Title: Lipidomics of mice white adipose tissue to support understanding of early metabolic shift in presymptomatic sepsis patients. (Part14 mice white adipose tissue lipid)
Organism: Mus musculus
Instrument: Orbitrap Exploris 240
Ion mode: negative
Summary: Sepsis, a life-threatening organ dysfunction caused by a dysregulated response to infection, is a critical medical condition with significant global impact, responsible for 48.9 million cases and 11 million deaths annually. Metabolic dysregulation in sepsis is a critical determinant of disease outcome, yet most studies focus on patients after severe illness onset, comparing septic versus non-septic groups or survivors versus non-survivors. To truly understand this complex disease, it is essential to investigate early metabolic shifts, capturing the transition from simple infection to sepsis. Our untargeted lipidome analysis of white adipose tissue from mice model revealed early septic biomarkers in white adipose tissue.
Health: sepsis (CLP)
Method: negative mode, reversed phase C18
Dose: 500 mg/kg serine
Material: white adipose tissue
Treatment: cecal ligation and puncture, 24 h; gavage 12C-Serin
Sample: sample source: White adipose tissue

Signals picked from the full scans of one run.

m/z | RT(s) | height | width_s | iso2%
802.124 | 360 | 1.9e5 | 11 | -
903.114 | 360 | 1.8e5 | 9 | -
672.100 | 360 | 1.6e5 | 5 | -
365.884 | 360 | 1.5e5 | 78 | -
826.065 | 360 | 1.5e5 | 7 | -
905.978 | 361 | 5.2e5 | 6 | 53
866.008 | 361 | 4.5e5 | 6 | -
891.009 | 361 | 4.4e5 | 5 | 77
876.039 | 361 | 4.0e5 | 5 | -
903.980 | 361 | 4.0e5 | 6 | -
914.009 | 361 | 2.9e5 | 5 | 86
831.112 | 361 | 2.8e5 | 6 | 84
815.139 | 361 | 2.3e5 | 6 | -
901.037 | 361 | 2.3e5 | 5 | 55
1488.285 | 361 | 1.7e5 | 3 | 87
928.015 | 361 | 1.6e5 | 7 | -
946.020 | 361 | 1.5e5 | 7 | -
905.110 | 362 | 2.3e5 | 7 | -
822.070 | 362 | 1.5e5 | 7 | 104
834.108 | 362 | 1.5e5 | 7 | -
1089.017 | 363 | 1.7e5 | 5 | -
215.868 | 365 | 3.8e5 | 46 | -
341.049 | 365 | 2.6e5 | 46 | -
1088.016 | 365 | 1.9e5 | 7 | -
1090.015 | 365 | 1.8e5 | 6 | 60
239.949 | 365 | 2.1e5 | 68 | -
846.011 | 366 | 9.7e5 | 4 | 58
844.014 | 366 | 8.2e5 | 3 | -
817.152 | 366 | 3.1e5 | 5 | 79
880.121 | 366 | 2.7e5 | 3 | -
879.125 | 366 | 2.3e5 | 4 | -
852.048 | 366 | 1.6e5 | 3 | -
888.151 | 366 | 1.5e5 | 3 | -
874.099 | 367 | 5.4e5 | 5 | 56
723.145 | 368 | 3.9e5 | 5 | -
828.561 | 368 | 3.5e5 | 6 | -
639.127 | 368 | 2.7e5 | 3 | -
979.134 | 369 | 1.1e6 | 12 | -
850.560 | 369 | 6.3e5 | 8 | -
773.203 | 369 | 2.6e5 | 4 | -
786.507 | 369 | 2.5e5 | 6 | -
1026.113 | 369 | 4.1e5 | 10 | -
1019.082 | 369 | 3.9e5 | 12 | -
1036.088 | 369 | 3.3e5 | 9 | -
378.918 | 369 | 2.4e5 | 3 | -
683.171 | 370 | 5.2e5 | 5 | 64
982.077 | 370 | 4.1e5 | 12 | -
525.078 | 370 | 2.6e5 | 5 | -
994.046 | 371 | 9.4e5 | 14 | 65
945.202 | 371 | 8.0e5 | 8 | -
898.203 | 371 | 7.0e5 | 7 | -
902.214 | 371 | 6.7e5 | 6 | -
921.104 | 371 | 4.7e5 | 6 | 97
288.936 | 371 | 4.3e5 | 15 | -
989.209 | 371 | 3.4e5 | 8 | -
508.875 | 371 | 2.4e5 | 5 | -
1035.089 | 371 | 2.3e5 | 10 | -
201.071 | 371 | 6.6e5 | 3 | -
979.078 | 371 | 4.8e5 | 12 | -
912.195 | 371 | 4.0e5 | 7 | -
1028.112 | 371 | 3.2e5 | 8 | -
570.847 | 371 | 3.2e5 | 9 | -
961.133 | 371 | 3.2e5 | 7 | -
219.807 | 371 | 2.0e5 | 3 | -
298.047 | 372 | 1.0e6 | 4 | -
803.104 | 372 | 7.6e5 | 5 | 79
953.121 | 372 | 7.2e5 | 6 | -
203.074 | 372 | 6.2e5 | 6 | -
655.158 | 372 | 4.5e5 | 6 | -
299.044 | 372 | 4.2e5 | 6 | -
1044.121 | 372 | 3.7e5 | 7 | -
227.493 | 372 | 3.1e5 | 8 | -
219.307 | 372 | 2.9e5 | 6 | -
1020.082 | 372 | 2.8e5 | 11 | -
804.195 | 372 | 2.5e5 | 10 | -
219.557 | 372 | 2.0e5 | 5 | -
248.900 | 373 | 2.3e5 | 8 | -
931.133 | 373 | 5.6e5 | 8 | -
932.134 | 373 | 5.4e5 | 8 | -
998.043 | 373 | 4.1e5 | 8 | -
243.053 | 373 | 2.6e5 | 5 | -
960.134 | 373 | 2.4e5 | 8 | -
1017.087 | 374 | 5.7e5 | 10 | -
992.049 | 374 | 5.6e5 | 15 | -
972.097 | 374 | 5.1e5 | 12 | -
1027.115 | 374 | 3.2e5 | 10 | -
858.210 | 374 | 2.6e5 | 6 | -
983.081 | 374 | 2.3e5 | 12 | -
1007.148 | 375 | 2.6e5 | 4 | -
964.108 | 375 | 2.4e5 | 4 | -
991.191 | 375 | 2.3e5 | 10 | -
864.163 | 375 | 2.2e5 | 4 | -
1017.158 | 375 | 2.1e5 | 3 | -
990.106 | 375 | 2.0e5 | 4 | -
1046.117 | 375 | 1.7e5 | 3 | -
921.180 | 375 | 1.6e5 | 3 | -
980.133 | 376 | 5.4e5 | 11 | -
1016.085 | 376 | 4.7e5 | 11 | -
954.075 | 376 | 2.3e5 | 6 | -
993.050 | 377 | 5.2e5 | 13 | -
